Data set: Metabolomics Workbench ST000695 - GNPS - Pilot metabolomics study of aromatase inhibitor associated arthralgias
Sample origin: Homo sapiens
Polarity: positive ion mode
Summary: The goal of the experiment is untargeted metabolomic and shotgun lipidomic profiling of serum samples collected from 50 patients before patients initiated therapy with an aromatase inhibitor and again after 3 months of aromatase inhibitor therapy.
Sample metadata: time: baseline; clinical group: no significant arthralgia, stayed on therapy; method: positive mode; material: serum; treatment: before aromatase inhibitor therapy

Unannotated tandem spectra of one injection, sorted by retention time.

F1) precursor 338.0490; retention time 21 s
#1 71.0341(216)
#2 73.0314(50)
#3 88.0590(187)
#4 105.0835(41)
#5 177.0323(1000)
#6 179.0294(992)
#7 230.0327(49)
#8 232.0288(71)
#9 283.0329(41)
#10 285.0302(134)

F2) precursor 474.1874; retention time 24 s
#1 112.8957(165)
#2 136.9401(77)
#3 218.9402(41)
#4 292.8740(165)
#5 293.8788(138)
#6 300.9456(36)
#7 316.9196(46)
#8 344.1358(73)
#9 446.1867(39)
#10 474.1901(1000)

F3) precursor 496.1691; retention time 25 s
#1 112.8951(142)
#2 114.8942(89)
#3 136.9390(116)
#4 151.9497(83)
#5 167.9631(89)
#6 218.9478(55)
#7 292.8834(57)
#8 397.9307(117)
#9 439.1631(88)
#10 496.1710(1000)

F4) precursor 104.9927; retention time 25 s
#1 61.0863(42)
#2 64.0188(1000)
#3 104.9948(460)

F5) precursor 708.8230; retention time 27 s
#1 136.9404(256)
#2 218.9427(190)
#3 234.9147(407)
#4 316.9198(562)
#5 332.8957(652)
#6 414.8961(526)
#7 512.8681(957)
#8 528.8549(108)
#9 610.8476(1000)
#10 708.8236(527)

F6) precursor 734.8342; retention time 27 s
#1 276.8979(348)
#2 292.8752(970)
#3 300.9514(242)
#4 308.8465(245)
#5 316.9143(337)
#6 456.8759(643)
#7 472.8510(645)
#8 554.8442(1000)
#9 570.8329(262)
#10 734.8352(993)

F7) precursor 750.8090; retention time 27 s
#1 292.8755(1000)
#2 308.8607(429)
#3 316.9201(530)
#4 472.8511(318)
#5 554.8459(783)
#6 570.8194(525)
#7 570.8400(528)
#8 652.8011(359)
#9 652.8326(911)
#10 750.8122(962)

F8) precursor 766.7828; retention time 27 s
#1 292.8767(1000)
#2 308.8483(694)
#3 390.8541(335)
#4 472.8376(346)
#5 472.8598(440)
#6 488.8332(505)
#7 570.8238(699)
#8 586.8104(339)
#9 668.8065(411)
#10 766.7723(988)

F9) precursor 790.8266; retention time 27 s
#1 234.9127(498)
#2 316.9196(1000)
#3 332.8918(665)
#4 414.8896(448)
#5 496.8984(529)
#6 512.8749(658)
#7 594.8738(832)
#8 610.8439(567)
#9 692.8524(566)
#10 790.8381(796)

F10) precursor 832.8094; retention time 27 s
#1 292.8703(1000)
#2 300.9396(376)
#3 316.9206(673)
#4 332.8868(351)
#5 340.8799(400)
#6 472.8401(561)
#7 536.8311(502)
#8 570.8280(517)
#9 570.8644(345)
#10 578.9028(347)

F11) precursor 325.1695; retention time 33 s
#1 109.0461(128)
#2 116.0485(41)
#3 220.0572(89)
#4 221.0661(40)
#5 234.0745(68)
#6 238.0570(28)
#7 242.0894(28)
#8 247.0801(156)
#9 262.1056(228)
#10 325.1703(1000)

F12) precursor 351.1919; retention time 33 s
#1 253.1777(72)
#2 277.1544(150)
#3 351.1897(1000)

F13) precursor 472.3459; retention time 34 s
#1 89.0619(45)
#2 133.0841(37)
#3 219.1600(54)
#4 293.2438(42)
#5 337.2433(29)
#6 401.2863(59)
#7 419.3147(93)
#8 437.3200(267)
#9 455.3203(432)
#10 472.3450(1000)

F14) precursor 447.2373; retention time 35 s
#1 59.0631(222)
#2 60.0660(30)
#3 105.0678(31)
#4 106.0728(35)
#5 119.0761(25)
#6 195.0350(29)
#7 218.9409(17)
#8 253.0866(48)
#9 430.1843(63)
#10 447.2397(1000)

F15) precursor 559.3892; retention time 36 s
#1 59.0496(28)
#2 175.1381(24)
#3 239.1370(38)
#4 409.1745(37)
#5 425.1234(51)
#6 425.1467(64)
#7 453.1648(1000)
#8 542.4040(86)
#9 550.8785(22)
#10 553.7121(58)

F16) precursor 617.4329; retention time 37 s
#1 89.0599(42)
#2 133.0873(48)
#3 177.1141(34)
#4 203.1456(53)
#5 415.2469(38)
#6 425.1268(196)
#7 453.1627(341)
#8 608.9196(161)
#9 615.4486(35)
#10 617.4348(1000)

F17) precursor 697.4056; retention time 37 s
#1 253.0978(19)
#2 416.2071(28)
#3 416.2180(25)
#4 427.1556(19)
#5 437.1835(38)
#6 453.1673(316)
#7 454.1549(58)
#8 455.1674(52)
#9 637.3176(31)
#10 697.4071(1000)

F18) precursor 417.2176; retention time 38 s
#1 91.0528(18)
#2 117.0670(15)
#3 119.0847(701)
#4 120.0877(426)
#5 121.0917(130)
#6 135.0791(43)
#7 136.0826(23)
#8 296.1240(28)
#9 417.2149(1000)

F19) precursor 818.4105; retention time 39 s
#1 119.0848(109)
#2 135.0781(30)
#3 281.1381(60)
#4 387.1802(144)
#5 404.2075(79)
#6 415.2119(1000)
#7 432.2372(479)
#8 818.4131(142)

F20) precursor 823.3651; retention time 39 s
#1 409.1588(86)
#2 437.1905(1000)
#3 453.1649(74)
#4 823.3704(166)

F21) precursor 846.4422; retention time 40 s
#1 119.0845(127)
#2 135.0793(46)
#3 281.1378(102)
#4 295.1164(26)
#5 397.2005(27)
#6 415.2098(1000)
#7 432.2369(391)
#8 846.4423(137)

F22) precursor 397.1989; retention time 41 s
#1 69.0357(39)
#2 119.0861(1000)
#3 133.0679(77)
#4 150.0330(29)
#5 157.0964(30)
#6 251.1428(38)
#7 256.9639(38)
#8 263.1172(51)
#9 295.0456(41)
#10 397.2010(961)

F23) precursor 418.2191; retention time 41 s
#1 92.0591(40)
#2 105.0623(32)
#3 119.0862(741)
#4 120.0878(754)
#5 121.0929(239)
#6 135.0712(49)
#7 135.0838(122)
#8 136.0856(110)
#9 383.2495(41)
#10 418.2221(1000)

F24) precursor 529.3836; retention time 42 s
#1 133.0825(88)
#2 415.2000(111)
#3 453.1771(104)
#4 454.1735(428)
#5 455.1582(93)
#6 469.1524(71)
#7 512.3408(74)
#8 512.3919(148)
#9 520.8740(306)
#10 529.3813(1000)

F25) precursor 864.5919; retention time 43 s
#1 415.2100(476)
#2 416.2192(662)
#3 417.2215(205)
#4 432.2183(288)
#5 432.2493(208)
#6 433.2200(347)
#7 434.2479(139)
#8 437.1962(1000)
#9 453.1641(196)
#10 864.5864(344)

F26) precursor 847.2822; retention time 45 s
#1 119.0861(145)
#2 120.0890(34)
#3 135.0805(37)
#4 281.1387(71)
#5 282.1417(29)
#6 415.2126(1000)
#7 416.2166(921)
#8 432.2393(423)
#9 433.2431(403)

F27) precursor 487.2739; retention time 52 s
#1 59.0618(1000)
#2 228.1736(44)
#3 434.3453(61)
#4 485.7018(113)

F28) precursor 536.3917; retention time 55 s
#1 122.0788(85)
#2 395.1018(228)
#3 438.1979(69)
#4 454.1693(615)
#5 476.1371(72)
#6 476.1537(89)
#7 519.2061(116)
#8 519.2242(216)
#9 527.8774(394)
#10 536.3880(1000)

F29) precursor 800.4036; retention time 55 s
#1 119.0862(147)
#2 135.0809(39)
#3 281.1380(82)
#4 313.1196(198)
#5 369.1818(618)
#6 386.2091(353)
#7 415.2115(1000)
#8 432.2389(299)
#9 783.3885(42)
#10 800.4022(92)

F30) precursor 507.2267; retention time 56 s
#1 165.0293(310)
#2 195.0354(303)
#3 331.1371(275)
#4 339.2466(111)
#5 395.1057(384)
#6 433.1499(201)
#7 447.0541(77)
#8 447.1944(77)
#9 451.1615(1000)
#10 490.3604(80)

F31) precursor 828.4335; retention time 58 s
#1 119.0850(215)
#2 247.1341(42)
#3 263.1294(133)
#4 397.2007(1000)
#5 414.2276(968)
#6 415.2122(495)
#7 430.2606(38)
#8 432.2357(237)
#9 460.2678(160)
#10 828.4376(225)

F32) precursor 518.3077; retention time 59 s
#1 119.0848(485)
#2 124.9947(51)
#3 135.0828(175)
#4 184.0732(837)
#5 398.1318(55)
#6 415.2111(1000)
#7 436.1769(77)
#8 501.2648(62)
#9 501.2891(185)
#10 501.3111(103)

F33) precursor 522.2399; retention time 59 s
#1 260.9905(62)
#2 337.0247(158)
#3 393.0867(424)
#4 449.1497(1000)
#5 505.2152(65)
#6 522.2417(122)

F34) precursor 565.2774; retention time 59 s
#1 59.0621(29)
#2 146.9825(26)
#3 159.1426(41)
#4 195.0345(41)
#5 371.0581(167)
#6 393.1246(32)
#7 505.1779(36)
#8 509.2187(204)
#9 556.8956(127)
#10 565.2798(1000)

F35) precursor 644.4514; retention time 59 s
#1 230.2475(1000)
#2 644.4529(364)

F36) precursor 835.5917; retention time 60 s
#1 133.0831(16)
#2 421.1986(127)
#3 421.2188(66)
#4 431.2736(18)
#5 433.1710(30)
#6 437.1918(263)
#7 451.2220(12)
#8 453.1487(30)
#9 453.1698(20)
#10 835.5917(1000)

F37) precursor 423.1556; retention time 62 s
#1 175.0152(13)
#2 242.9805(8)
#3 293.0306(36)
#4 294.0405(38)
#5 349.0977(54)
#6 350.1008(156)
#7 364.2631(8)
#8 405.3363(15)
#9 406.1625(209)
#10 423.1574(1000)

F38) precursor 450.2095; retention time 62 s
#1 119.0861(418)
#2 135.0795(54)
#3 175.0100(31)
#4 299.1074(32)
#5 349.0958(104)
#6 394.0901(48)
#7 397.3185(35)
#8 405.1580(104)
#9 432.8862(31)
#10 433.1772(1000)

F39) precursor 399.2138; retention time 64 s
#1 119.0861(500)
#2 199.0723(76)
#3 227.0478(92)
#4 256.9663(119)
#5 287.0662(133)
#6 296.2997(85)
#7 299.1603(135)
#8 338.9674(388)
#9 343.1304(1000)
#10 356.9795(80)

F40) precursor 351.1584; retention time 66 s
#1 119.0817(27)
#2 193.0627(329)
#3 202.0737(195)
#4 215.0814(146)
#5 264.2030(81)
#6 274.9393(124)
#7 277.0836(1000)
#8 319.2342(89)
#9 333.9796(46)

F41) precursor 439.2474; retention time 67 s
#1 119.0861(1000)
#2 133.0616(103)
#3 214.9549(125)
#4 239.1502(310)
#5 256.9684(102)
#6 261.1131(251)
#7 297.1811(110)
#8 378.2342(99)
#9 403.3173(137)
#10 439.2519(442)

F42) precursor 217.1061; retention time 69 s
#1 89.0625(137)
#2 98.9753(234)
#3 101.0594(128)
#4 127.0748(154)
#5 155.0696(377)
#6 173.0798(373)
#7 175.9915(229)
#8 199.1097(180)
#9 200.2115(129)
#10 217.1088(1000)

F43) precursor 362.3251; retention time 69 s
#1 132.1033(31)
#2 164.0822(16)
#3 251.2019(84)
#4 256.2633(46)
#5 300.2878(286)
#6 302.1420(17)
#7 308.2282(39)
#8 326.2353(105)
#9 344.2343(48)
#10 362.3261(1000)

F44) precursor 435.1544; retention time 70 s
#1 119.0870(74)
#2 314.9859(88)
#3 315.1462(33)
#4 315.1638(11)
#5 392.9247(49)
#6 418.2245(133)
#7 435.1530(1000)

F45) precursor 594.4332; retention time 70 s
#1 133.0872(45)
#2 149.0276(48)
#3 279.1646(138)
#4 281.2490(44)
#5 292.7312(45)
#6 299.2517(68)
#7 577.2728(63)
#8 577.2996(63)
#9 585.9178(87)
#10 594.4376(1000)

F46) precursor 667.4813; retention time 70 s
#1 89.0578(30)
#2 147.1076(38)
#3 195.0392(44)
#4 205.1431(34)
#5 253.0934(25)
#6 607.3325(59)
#7 650.2924(81)
#8 650.3356(101)
#9 658.9460(163)
#10 667.4808(1000)

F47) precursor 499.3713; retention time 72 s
#1 59.0518(66)
#2 59.0629(276)
#3 147.0983(68)
#4 249.1773(55)
#5 373.9709(234)
#6 439.2092(72)
#7 453.3095(64)
#8 482.3641(66)
#9 490.8590(263)
#10 499.3672(1000)

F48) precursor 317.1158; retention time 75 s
#1 81.0693(26)
#2 98.9765(28)
#3 136.9276(38)
#4 194.9573(30)
#5 196.9163(60)
#6 196.9536(50)
#7 246.2226(67)
#8 256.9651(281)
#9 274.9731(47)
#10 317.1143(1000)

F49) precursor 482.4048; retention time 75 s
#1 184.0735(1000)
#2 225.0418(60)
#3 283.1710(112)
#4 383.3382(89)
#5 401.3329(102)
#6 429.3467(59)
#7 447.3329(90)
#8 465.3470(110)
#9 465.3693(67)
#10 482.3985(295)

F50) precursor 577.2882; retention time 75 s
#1 59.0633(105)
#2 151.0329(42)
#3 195.0312(24)
#4 419.1747(35)
#5 419.1927(68)
#6 517.2767(59)
#7 560.3862(183)
#8 577.2924(1000)

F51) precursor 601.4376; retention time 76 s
#1 59.0529(65)
#2 89.0599(24)
#3 101.0616(34)
#4 159.1350(41)
#5 592.9339(124)
#6 601.4297(1000)

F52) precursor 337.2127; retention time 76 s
#1 59.0641(1000)
#2 201.0431(73)
#3 256.9652(33)
#4 258.9293(50)
#5 279.0876(52)
#6 279.0982(35)

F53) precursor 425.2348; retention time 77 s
#1 59.0620(71)
#2 85.0279(85)
#3 99.0542(184)
#4 133.0631(1000)
#5 135.0782(258)
#6 144.1028(133)
#7 159.1151(93)
#8 177.1226(443)
#9 187.1151(253)
#10 291.1647(568)

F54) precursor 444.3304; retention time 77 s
#1 121.0657(103)
#2 133.0879(85)
#3 233.1910(90)
#4 277.2162(143)
#5 315.1790(262)
#6 399.2142(361)
#7 399.2510(260)
#8 427.2108(183)
#9 427.3022(760)
#10 444.3280(1000)

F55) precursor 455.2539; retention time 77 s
#1 59.0632(1000)
#2 149.0260(82)
#3 232.9885(21)
#4 274.9393(112)
#5 391.3559(107)

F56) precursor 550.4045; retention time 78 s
#1 59.0627(69)
#2 119.0864(705)
#3 399.1830(89)
#4 515.3463(303)
#5 515.3928(202)
#6 533.2469(1000)
#7 533.2739(309)
#8 550.4055(523)

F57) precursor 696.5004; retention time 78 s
#1 184.0744(78)
#2 191.1317(27)
#3 361.2715(146)
#4 581.5453(139)
#5 696.4974(1000)

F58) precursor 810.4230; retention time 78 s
#1 263.1266(29)
#2 397.2008(389)
#3 414.2274(38)
#4 557.1559(50)
#5 616.1724(1000)
#6 807.5790(24)
#7 810.4270(34)

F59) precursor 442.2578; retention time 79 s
#1 107.0851(56)
#2 133.0640(200)
#3 135.0807(81)
#4 171.1198(57)
#5 175.1360(94)
#6 207.0976(119)
#7 263.1265(308)
#8 397.1998(1000)
#9 425.3119(312)
#10 442.2560(298)

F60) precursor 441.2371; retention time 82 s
#1 59.0620(571)
#2 172.9429(353)
#3 195.0352(375)
#4 195.0415(1000)
#5 278.9203(269)
#6 321.2213(289)
#7 364.2026(273)
#8 381.2429(944)
#9 383.3076(701)
#10 406.2113(974)

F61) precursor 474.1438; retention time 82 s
#1 59.0631(64)
#2 191.1453(32)
#3 244.9668(46)
#4 253.0686(52)
#5 299.0240(31)
#6 417.0866(321)
#7 433.1191(1000)
#8 439.3213(165)
#9 451.1331(52)
#10 474.1442(285)

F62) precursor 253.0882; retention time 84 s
#1 59.0629(414)
#2 88.9372(34)
#3 114.9521(20)
#4 116.9678(692)
#5 134.9770(46)
#6 152.9922(29)
#7 195.0358(1000)
#8 253.0881(98)

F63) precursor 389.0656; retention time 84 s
#1 116.9675(312)
#2 134.9771(43)
#3 195.0353(1000)
#4 207.0298(35)
#5 225.0418(21)
#6 281.0472(30)
#7 371.0532(226)
#8 389.0705(44)

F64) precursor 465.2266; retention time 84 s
#1 133.0640(17)
#2 161.0373(7)
#3 336.0573(27)
#4 385.2776(7)
#5 392.1121(102)
#6 405.1636(326)
#7 429.3250(46)
#8 430.3611(34)
#9 448.1732(144)
#10 465.2258(1000)

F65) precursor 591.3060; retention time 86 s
#1 59.0642(95)
#2 195.0344(142)
#3 195.0410(85)
#4 393.0884(140)
#5 449.1434(193)
#6 532.2521(171)
#7 533.3405(125)
#8 574.2388(57)
#9 574.4036(145)
#10 591.3080(1000)

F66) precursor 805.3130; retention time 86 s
#1 433.1105(37)
#2 434.1326(21)
#3 435.1059(40)
#4 435.1248(110)
#5 453.1236(27)
#6 483.2436(17)
#7 542.3245(48)
#8 599.1474(25)
#9 641.2830(20)
#10 805.3068(1000)

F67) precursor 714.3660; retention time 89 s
#1 104.1054(20)
#2 184.0731(104)
#3 502.3312(66)
#4 520.3401(1000)
#5 714.3690(178)

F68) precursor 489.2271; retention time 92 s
#1 59.0633(172)
#2 69.0678(9)
#3 81.0333(15)
#4 105.0702(121)
#5 119.0487(12)
#6 119.0872(30)
#7 409.3721(45)
#8 416.2152(11)
#9 472.2903(128)
#10 489.2299(1000)

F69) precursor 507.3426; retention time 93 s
#1 105.0699(210)
#2 195.0343(167)
#3 249.1133(184)
#4 250.1214(128)
#5 369.1743(70)
#6 370.1741(150)
#7 459.2389(75)
#8 490.2288(947)
#9 496.3395(95)
#10 507.3399(1000)

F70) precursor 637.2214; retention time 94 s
#1 59.0641(125)
#2 59.0759(16)
#3 195.0360(26)
#4 301.2226(66)
#5 517.3533(29)
#6 531.1075(44)
#7 577.2729(15)
#8 577.3606(66)
#9 577.3888(182)
#10 637.2252(1000)

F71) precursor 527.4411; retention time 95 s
#1 59.0622(317)
#2 59.0845(30)
#3 133.0937(45)
#4 327.2123(35)
#5 509.2876(87)
#6 527.4400(1000)

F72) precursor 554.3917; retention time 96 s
#1 184.0738(424)
#2 197.1517(24)
#3 496.3390(1000)
#4 519.4068(40)
#5 554.3946(132)

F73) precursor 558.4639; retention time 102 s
#1 133.0853(254)
#2 371.2326(193)
#3 372.2132(172)
#4 372.2327(648)
#5 373.2345(1000)
#6 499.1914(156)
#7 500.3449(219)
#8 523.4235(264)
#9 527.3076(161)
#10 541.4156(386)

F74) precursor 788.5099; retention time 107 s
#1 104.1061(37)
#2 459.2430(25)
#3 478.2529(42)
#4 496.3432(38)
#5 518.3229(135)
#6 534.2980(191)
#7 594.3267(37)
#8 728.3179(294)
#9 771.3878(24)
#10 788.5080(1000)

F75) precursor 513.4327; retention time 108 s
#1 89.0614(210)
#2 133.0861(298)
#3 134.0895(98)
#4 177.1122(138)
#5 178.1184(55)
#6 239.1465(35)
#7 327.2022(799)
#8 328.2053(1000)
#9 496.3922(463)
#10 511.7667(43)

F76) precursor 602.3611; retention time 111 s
#1 119.0860(408)
#2 195.0370(260)
#3 271.1438(84)
#4 421.2102(386)
#5 423.2225(115)
#6 437.1935(98)
#7 485.2588(175)
#8 544.3394(268)
#9 557.2965(1000)
#10 585.4530(111)

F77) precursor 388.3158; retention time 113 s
#1 59.0626(919)
#2 111.0445(59)
#3 129.0569(142)
#4 133.0870(68)
#5 195.0298(79)
#6 241.1790(71)
#7 259.1907(91)
#8 371.2297(280)
#9 371.3203(323)
#10 388.3205(1000)

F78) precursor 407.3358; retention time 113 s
#1 195.0323(268)
#2 239.1496(425)
#3 279.2338(267)
#4 282.0547(472)
#5 326.2419(600)
#6 344.2523(308)
#7 347.1884(1000)
#8 362.2549(462)
#9 390.2774(303)
#10 397.3378(204)

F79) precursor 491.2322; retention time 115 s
#1 203.1245(194)
#2 205.1030(238)
#3 229.0054(490)
#4 245.1298(293)
#5 260.1526(606)
#6 379.1140(339)
#7 435.1751(1000)
#8 449.1115(396)
#9 450.0838(241)
#10 491.2376(268)

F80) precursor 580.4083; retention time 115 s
#1 104.1073(27)
#2 184.0742(100)
#3 504.3441(58)
#4 522.3549(1000)
#5 580.4056(101)

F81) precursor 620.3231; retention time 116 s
#1 104.1092(48)
#2 184.0746(60)
#3 321.2141(38)
#4 426.3522(40)
#5 457.2108(54)
#6 465.1805(21)
#7 504.2766(28)
#8 522.3438(20)
#9 560.3005(138)
#10 620.3224(1000)

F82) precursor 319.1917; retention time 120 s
#1 56.9690(14)
#2 71.9514(19)
#3 110.9830(10)
#4 153.0231(6)
#5 169.1511(12)
#6 221.0813(20)
#7 261.1227(15)
#8 319.1960(1000)

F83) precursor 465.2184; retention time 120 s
#1 195.0354(87)
#2 195.1168(107)
#3 197.0766(128)
#4 220.1276(255)
#5 235.1502(1000)
#6 237.1636(379)
#7 281.1095(162)
#8 313.1379(137)
#9 331.1449(641)
#10 409.1223(187)

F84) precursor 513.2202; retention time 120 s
#1 195.0343(38)
#2 232.9881(26)
#3 319.1958(39)
#4 393.1754(49)
#5 427.1432(20)
#6 457.1506(1000)
#7 513.2175(576)

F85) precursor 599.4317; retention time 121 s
#1 195.0430(75)
#2 219.1713(197)
#3 319.1935(1000)
#4 337.2034(146)
#5 364.1833(86)
#6 435.1668(94)
#7 470.2269(69)
#8 477.1788(79)
#9 526.3005(207)
#10 599.4280(253)

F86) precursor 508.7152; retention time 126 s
#1 104.1081(876)
#2 149.0963(119)
#3 184.0748(1000)
#4 195.0389(136)
#5 196.0395(136)
#6 435.2059(101)
#7 473.3353(528)
#8 491.2681(215)
#9 491.2956(323)
#10 491.3588(431)

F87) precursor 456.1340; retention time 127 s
#1 299.0277(113)
#2 348.7256(40)
#3 359.0553(46)
#4 369.0586(72)
#5 399.0781(915)
#6 415.1108(412)
#7 417.0893(103)
#8 433.1217(330)
#9 443.1192(168)
#10 456.1367(1000)

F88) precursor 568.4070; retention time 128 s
#1 59.0645(30)
#2 104.1065(35)
#3 184.0739(113)
#4 492.3468(59)
#5 510.3554(1000)
#6 568.4067(92)

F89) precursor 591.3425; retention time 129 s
#1 59.0624(82)
#2 60.0649(15)
#3 487.2632(6)
#4 531.1623(48)
#5 533.2877(6)
#6 533.3187(20)
#7 533.3641(15)
#8 564.0708(9)
#9 591.3375(1000)

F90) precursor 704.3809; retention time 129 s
#1 104.1064(37)
#2 184.0738(79)
#3 195.0317(30)
#4 492.3503(79)
#5 510.3560(1000)
#6 643.2018(20)
#7 704.3867(193)

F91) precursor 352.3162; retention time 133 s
#1 81.0710(103)
#2 95.0893(114)
#3 109.1033(72)
#4 232.9841(101)
#5 274.9366(150)
#6 292.9448(54)
#7 293.0150(56)
#8 299.2804(75)
#9 310.9721(93)
#10 335.2944(1000)

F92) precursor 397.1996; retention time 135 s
#1 119.0851(764)
#2 133.0591(66)
#3 149.0230(58)
#4 150.0272(157)
#5 197.1293(107)
#6 256.9650(137)
#7 267.1958(62)
#8 380.2085(111)
#9 380.3455(166)
#10 397.2047(1000)

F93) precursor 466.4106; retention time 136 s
#1 95.0869(53)
#2 195.0321(113)
#3 239.1479(183)
#4 239.1631(81)
#5 346.2195(75)
#6 403.3468(244)
#7 413.3405(410)
#8 431.3531(603)
#9 449.3760(200)
#10 466.4117(1000)

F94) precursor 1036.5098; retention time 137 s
#1 119.0846(36)
#2 263.1278(20)
#3 307.1192(22)
#4 397.1987(52)
#5 411.1761(43)
#6 489.2170(20)
#7 531.2734(1000)
#8 547.2725(21)
#9 548.2944(430)
#10 1036.5067(262)

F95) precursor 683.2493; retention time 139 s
#1 116.9654(70)
#2 153.0909(25)
#3 195.0354(589)
#4 232.9789(41)
#5 427.0078(451)
#6 427.2268(21)
#7 445.0285(74)
#8 546.3458(29)
#9 623.3132(41)
#10 683.2473(1000)

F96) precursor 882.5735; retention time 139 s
#1 195.1253(293)
#2 377.3277(551)
#3 394.3532(1000)
#4 531.2729(241)
#5 532.2797(346)
#6 533.2798(336)
#7 548.2986(81)
#8 549.2872(81)
#9 550.3088(135)
#10 882.5746(115)

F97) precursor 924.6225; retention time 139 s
#1 195.1221(279)
#2 377.3256(647)
#3 394.3532(1000)
#4 411.0433(132)
#5 531.2812(92)
#6 546.3367(107)
#7 668.3594(55)
#8 864.5807(58)
#9 907.6346(55)
#10 924.6287(65)

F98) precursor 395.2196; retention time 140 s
#1 89.0610(210)
#2 133.0848(142)
#3 170.9941(136)
#4 195.1219(830)
#5 196.1264(457)
#6 313.1657(1000)
#7 331.1828(138)
#8 354.1917(369)
#9 378.3314(725)
#10 395.2207(234)

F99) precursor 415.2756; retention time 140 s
#1 119.0858(56)
#2 295.1937(1000)
#3 313.2057(289)
#4 355.2167(292)
#5 373.2270(36)
#6 374.2195(28)
#7 415.2799(169)

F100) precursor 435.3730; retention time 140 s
#1 59.0642(1000)
#2 117.0110(152)
#3 147.0142(85)
#4 151.1168(86)
#5 165.0367(452)
#6 195.0351(491)
#7 229.0027(160)
#8 279.2159(529)
#9 377.1936(410)
